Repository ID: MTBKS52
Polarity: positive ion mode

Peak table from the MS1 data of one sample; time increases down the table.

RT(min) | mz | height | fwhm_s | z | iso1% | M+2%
16.62 | 607.562 | 6.3e1 | 3 | - | - | -
16.62 | 485.386 | 4.8e1 | 4 | - | - | -
16.62 | 615.543 | 4.8e1 | 4 | - | - | -
16.62 | 689.679 | 4.1e1 | 5 | - | - | -
16.62 | 601.534 | 4.7e1 | 4 | - | - | -
16.62 | 112.022 | 3.6e1 | 3 | - | - | -
16.62 | 103.958 | 3.1e1 | 5 | - | - | -
16.63 | 534.500 | 8.3e1 | 5 | - | - | -
16.63 | 694.713 | 4.7e1 | 5 | - | - | -
16.63 | 468.426 | 3.2e1 | 5 | - | - | -
16.63 | 353.293 | 3.1e1 | 4 | - | - | -
16.63 | 701.688 | 2.5e1 | 6 | - | - | -
16.64 | 551.521 | 6.4e1 | 4 | - | - | -
16.64 | 702.913 | 2.6e1 | 4 | - | - | -
16.65 | 664.676 | 8.8e1 | 4 | - | - | -
16.65 | 677.686 | 4.9e1 | 5 | - | - | -
16.65 | 494.466 | 4.6e1 | 3 | - | - | -
16.66 | 553.552 | 8.7e1 | 5 | - | - | -
16.66 | 623.625 | 6.7e1 | 4 | - | - | -
16.66 | 631.608 | 5.9e1 | 5 | - | - | -
16.66 | 573.499 | 5.0e1 | 5 | - | - | -
16.66 | 436.355 | 2.8e1 | 5 | - | - | -
16.67 | 783.590 | 8.1e1 | 4 | - | - | -
16.67 | 539.534 | 5.5e1 | 4 | - | - | -
16.67 | 703.648 | 3.0e1 | 4 | - | - | -
16.67 | 685.641 | 2.7e1 | 3 | - | - | -
16.67 | 531.344 | 2.2e1 | 5 | - | - | -
16.68 | 583.604 | 6.8e1 | 4 | - | - | -
16.68 | 716.719 | 4.6e1 | 5 | - | - | -
16.69 | 635.614 | 7.1e1 | 6 | - | - | -
16.70 | 540.526 | 8.3e1 | 6 | - | - | -
16.70 | 692.683 | 6.4e1 | 4 | - | - | -
16.70 | 528.595 | 2.9e1 | 5 | - | - | -
16.71 | 469.919 | 3.4e1 | 5 | - | - | -
16.72 | 510.507 | 8.0e1 | 12 | - | - | -
16.72 | 619.618 | 6.4e1 | 4 | - | - | -
16.72 | 572.523 | 5.6e1 | 2 | - | - | -
16.72 | 506.489 | 4.7e1 | 4 | - | - | -
16.72 | 471.330 | 2.0e1 | 4 | - | - | -
16.73 | 614.566 | 7.5e1 | 6 | - | - | -
16.73 | 1226.286 | 1.8e1 | 5 | - | - | -
16.74 | 680.687 | 5.5e1 | 4 | - | - | -
16.74 | 600.531 | 5.5e1 | 5 | - | - | -
16.74 | 498.499 | 5.2e1 | 3 | - | - | -
16.74 | 717.644 | 1.9e1 | 2 | - | - | -
16.75 | 362.932 | 6.7e1 | 5 | - | - | -
16.75 | 589.536 | 6.4e1 | 4 | - | - | -
16.76 | 498.900 | 7.0e1 | 2 | - | - | -
16.76 | 661.638 | 5.8e1 | 3 | - | - | -
16.76 | 585.493 | 4.3e1 | 5 | - | - | -
16.77 | 529.386 | 1.8e1 | 3 | - | - | -
16.78 | 581.582 | 7.4e1 | 4 | - | - | -
16.78 | 517.419 | 3.0e1 | 4 | - | - | -
16.78 | 635.624 | 8.1e1 | 3 | - | - | -
16.78 | 597.595 | 6.8e1 | 3 | - | - | -
16.78 | 549.514 | 6.7e1 | 14 | - | - | -
16.78 | 690.692 | 6.4e1 | 7 | - | - | -
16.78 | 102.089 | 2.6e1 | 3 | - | - | -
16.79 | 550.192 | 9.2e1 | 5 | - | - | -
16.79 | 598.588 | 8.1e1 | 4 | - | - | -
16.79 | 496.483 | 6.4e1 | 3 | - | - | -
16.79 | 639.647 | 5.6e1 | 4 | - | - | -
16.79 | 693.703 | 3.8e1 | 4 | - | - | -
16.80 | 605.588 | 8.4e1 | 4 | - | - | -
16.80 | 603.564 | 8.3e1 | 10 | - | - | -
16.80 | 642.580 | 6.3e1 | 4 | - | - | -
16.80 | 494.467 | 5.0e1 | 6 | - | - | -
16.80 | 623.488 | 2.1e1 | 4 | - | - | -
16.81 | 619.586 | 8.7e1 | 5 | - | - | -
16.81 | 563.526 | 6.5e1 | 6 | - | - | -
16.81 | 544.124 | 6.1e1 | 5 | - | - | -
16.81 | 655.671 | 2.5e1 | 4 | - | - | -
16.81 | 485.465 | 1.8e1 | 4 | - | - | -
16.82 | 544.103 | 5.7e1 | 4 | - | - | -
16.82 | 514.524 | 4.7e1 | 8 | - | - | -
16.82 | 686.716 | 3.7e1 | 5 | - | - | -
16.82 | 669.611 | 3.4e1 | 4 | - | - | -
16.83 | 470.452 | 2.4e1 | 6 | - | - | -
16.84 | 670.610 | 5.6e1 | 6 | - | - | -
16.84 | 629.587 | 4.4e1 | 6 | - | - | -
16.84 | 483.473 | 2.4e1 | 3 | - | - | -
16.84 | 265.962 | 8.6e1 | 7 | - | - | -
16.84 | 537.512 | 7.9e1 | 4 | - | - | -
16.84 | 671.606 | 4.1e1 | 7 | - | - | -
16.84 | 707.684 | 2.9e1 | 5 | - | - | -
16.85 | 534.502 | 8.7e1 | 5 | - | - | -
16.86 | 581.571 | 8.8e1 | 5 | - | - | -
16.86 | 591.564 | 8.6e1 | 11 | - | - | -
16.86 | 560.524 | 8.3e1 | 2 | - | - | -
16.87 | 609.619 | 9.2e1 | 8 | - | - | -
16.87 | 742.691 | 3.9e1 | 2 | - | - | -
16.87 | 517.437 | 3.2e1 | 6 | - | - | -
16.88 | 549.497 | 7.4e1 | 7 | - | - | -
16.88 | 670.625 | 6.0e1 | 5 | - | - | -
16.88 | 535.510 | 6.0e1 | 4 | - | - | -
16.88 | 506.483 | 5.1e1 | 3 | - | - | -
16.89 | 688.664 | 8.3e1 | 10 | - | - | -
16.89 | 525.510 | 5.8e1 | 6 | - | - | -
16.89 | 486.478 | 2.5e1 | 6 | - | - | -
16.90 | 406.331 | 7.0e1 | 4 | - | - | -
16.90 | 631.598 | 6.7e1 | 7 | - | - | -
16.90 | 530.470 | 4.7e1 | 6 | - | - | -
16.90 | 103.956 | 2.3e1 | 4 | - | - | -
16.91 | 603.554 | 7.3e1 | 4 | - | - | -
16.91 | 362.927 | 6.7e1 | 5 | - | - | -
16.91 | 656.629 | 6.3e1 | 7 | - | - | -
16.91 | 443.333 | 5.2e1 | 4 | - | - | -
16.91 | 770.840 | 4.4e1 | 6 | - | - | -
16.92 | 357.267 | 1.9e1 | 5 | - | - | -
16.93 | 645.595 | 5.1e1 | 5 | - | - | -
16.93 | 470.464 | 3.3e1 | 5 | - | - | -
16.93 | 689.736 | 2.9e1 | 4 | - | - | -
16.93 | 490.443 | 2.3e1 | 4 | - | - | -
16.94 | 532.483 | 7.4e1 | 3 | - | - | -
16.94 | 626.644 | 6.6e1 | 7 | - | - | -
16.94 | 684.637 | 6.1e1 | 2 | - | - | -
16.95 | 605.565 | 7.2e1 | 4 | - | - | -
16.95 | 561.520 | 6.9e1 | 4 | - | - | -
16.95 | 720.756 | 4.0e1 | 5 | - | - | -
16.96 | 614.540 | 6.4e1 | 4 | - | - | -
16.96 | 513.484 | 2.2e1 | 7 | - | - | -
16.97 | 414.259 | 3.6e1 | 6 | - | - | -
16.97 | 103.961 | 2.2e1 | 3 | - | - | -
16.97 | 528.588 | 2.0e1 | 4 | - | - | -
16.98 | 129.993 | 4.1e1 | 4 | - | - | -
16.99 | 546.497 | 7.6e1 | 4 | - | - | -
17.00 | 653.657 | 4.8e1 | 5 | - | - | -
17.00 | 555.534 | 3.9e1 | 3 | - | - | -
17.00 | 732.777 | 3.9e1 | 5 | - | - | -
17.00 | 703.684 | 3.8e1 | 4 | - | - | -
17.01 | 393.302 | 7.1e1 | 7 | - | - | -
17.02 | 102.092 | 3.4e1 | 8 | - | - | -
17.02 | 605.879 | 2.5e1 | 4 | - | - | -
17.03 | 700.646 | 6.2e1 | 4 | - | - | -
17.03 | 640.670 | 5.2e1 | 5 | - | - | -
17.03 | 528.547 | 4.8e1 | 3 | - | - | -
17.04 | 589.557 | 6.6e1 | 4 | - | - | -
17.05 | 600.549 | 9.1e1 | 4 | - | - | -
17.05 | 586.529 | 8.2e1 | 6 | - | - | -
17.05 | 689.655 | 5.1e1 | 3 | - | - | -
17.06 | 583.574 | 7.4e1 | 4 | - | - | -
17.06 | 893.497 | 6.8e1 | 3 | - | - | -
17.06 | 710.669 | 4.4e1 | 5 | - | - | -
17.06 | 427.317 | 3.5e1 | 5 | - | - | -
17.06 | 499.470 | 3.3e1 | 6 | - | - | -
17.06 | 570.477 | 3.1e1 | 6 | - | - | -
17.07 | 362.929 | 8.1e1 | 4 | - | - | -
17.07 | 647.612 | 7.8e1 | 10 | - | - | -
17.07 | 518.475 | 7.0e1 | 6 | - | - | -
17.07 | 535.503 | 6.6e1 | 3 | - | - | -
17.07 | 643.578 | 5.2e1 | 7 | - | - | -
17.08 | 631.599 | 7.8e1 | 13 | - | - | -
17.08 | 470.474 | 3.3e1 | 6 | - | - | -
17.09 | 651.640 | 7.6e1 | 3 | - | - | -
17.09 | 542.560 | 6.4e1 | 4 | - | - | -
17.09 | 537.915 | 4.3e1 | 4 | - | - | -
17.09 | 720.717 | 4.0e1 | 5 | - | - | -
17.10 | 665.669 | 8.9e1 | 16 | - | - | -
17.10 | 494.475 | 6.2e1 | 10 | - | - | -
17.11 | 734.764 | 7.8e1 | 6 | - | - | -
17.11 | 443.336 | 7.3e1 | 4 | - | - | -
17.11 | 521.487 | 5.4e1 | 5 | - | - | -
17.11 | 668.620 | 7.0e1 | 3 | - | - | -
17.11 | 665.445 | 2.9e1 | 4 | - | - | -
17.12 | 693.647 | 3.7e1 | 5 | - | - | -
17.13 | 146.988 | 6.0e1 | 9 | - | - | -
17.13 | 854.434 | 2.7e1 | 6 | - | - | -
17.14 | 777.536 | 8.5e1 | 6 | - | - | -
17.14 | 611.604 | 7.8e1 | 3 | - | - | -
17.14 | 702.397 | 4.7e1 | 6 | - | - | -
17.14 | 731.709 | 2.5e1 | 5 | - | - | -
17.16 | 541.541 | 5.9e1 | 4 | - | - | -
17.16 | 525.517 | 5.7e1 | 4 | - | - | -
17.16 | 482.459 | 4.8e1 | 4 | - | - | -
17.17 | 413.277 | 7.5e1 | 4 | - | - | -
17.17 | 494.464 | 6.8e1 | 8 | - | - | -
17.17 | 615.571 | 6.3e1 | 4 | - | - | -
17.17 | 601.553 | 7.8e1 | 5 | - | - | -
17.18 | 572.532 | 8.6e1 | 5 | - | - | -
17.18 | 496.493 | 8.2e1 | 4 | - | - | -
17.18 | 546.500 | 8.1e1 | 5 | - | - | -
17.18 | 659.591 | 5.2e1 | 4 | - | - | -
17.19 | 422.332 | 7.7e1 | 4 | - | - | -
17.20 | 838.871 | 5.5e1 | 5 | - | - | -
17.22 | 498.505 | 6.7e1 | 4 | - | - | -
17.22 | 401.922 | 3.7e1 | 6 | - | - | -
17.22 | 573.499 | 6.1e1 | 6 | - | - | -
17.22 | 571.626 | 3.4e1 | 4 | - | - | -
17.23 | 628.562 | 7.4e1 | 7 | - | - | -
17.23 | 413.256 | 6.6e1 | 4 | - | - | -
17.24 | 734.798 | 7.5e1 | 8 | - | - | -
17.24 | 559.463 | 4.7e1 | 5 | - | - | -
17.25 | 670.637 | 7.9e1 | 5 | - | - | -
17.25 | 629.571 | 5.2e1 | 4 | - | - | -
17.26 | 508.493 | 8.7e1 | 7 | 1 | 46 | -
17.27 | 498.500 | 7.7e1 | 6 | - | - | -
17.27 | 523.475 | 5.6e1 | 4 | - | - | -
17.27 | 707.693 | 3.0e1 | 3 | - | - | -
17.28 | 763.517 | 5.8e1 | 3 | - | - | -
17.28 | 611.618 | 8.7e1 | 9 | - | - | -
